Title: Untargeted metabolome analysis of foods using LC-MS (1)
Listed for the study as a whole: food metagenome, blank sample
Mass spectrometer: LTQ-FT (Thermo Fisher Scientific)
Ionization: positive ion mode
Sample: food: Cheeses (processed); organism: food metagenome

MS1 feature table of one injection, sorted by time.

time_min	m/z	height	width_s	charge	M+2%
38.08	457.243	4.3e5	12	2	-
38.08	1332.698	3.6e5	11	1	27
38.10	565.832	2.4e5	7	1	-
38.12	626.363	8.0e5	14	1	-
38.12	958.513	6.2e5	14	1	13
38.12	467.275	5.0e5	4	-	-
38.12	566.083	3.2e5	9	-	-
38.12	566.334	2.8e5	6	-	-
38.12	727.206	2.8e5	7	-	-
38.12	727.403	2.7e5	7	-	-
38.12	690.530	2.3e5	14	-	-
38.12	613.807	2.3e5	14	-	-
38.15	782.392	1.2e6	12	1	8
38.17	777.787	7.7e5	11	3	-
38.17	879.413	3.5e5	11	1	-
38.17	467.677	3.1e5	9	-	-
38.20	467.275	1.1e6	8	-	-
38.20	584.344	9.7e5	11	-	-
38.20	467.075	7.3e5	11	-	-
38.20	467.476	5.9e5	12	-	-
38.20	494.613	3.2e5	9	3	-
38.22	515.301	1.3e6	9	-	-
38.22	514.900	1.0e6	9	1	-
38.22	857.497	6.3e5	11	3	-
38.22	515.502	6.2e5	9	-	-
38.25	644.125	1.1e6	11	-	-
38.25	599.791	9.5e5	12	2	-
38.25	377.146	5.5e5	14	1	-
38.30	668.399	6.1e5	32	1	6
38.33	554.262	5.0e5	20	1	-
38.35	587.644	3.9e5	9	3	-
38.35	716.357	3.5e5	7	1	13
38.38	638.388	7.5e5	12	1	-
38.38	819.447	3.3e5	12	1	-
38.42	690.897	6.4e5	12	2	-
38.42	623.984	2.5e5	10	3	-
38.45	978.564	8.0e5	14	1	14
38.45	588.320	7.2e5	14	-	-
38.45	689.347	3.0e5	12	1	10
38.48	588.520	1.1e6	14	-	-
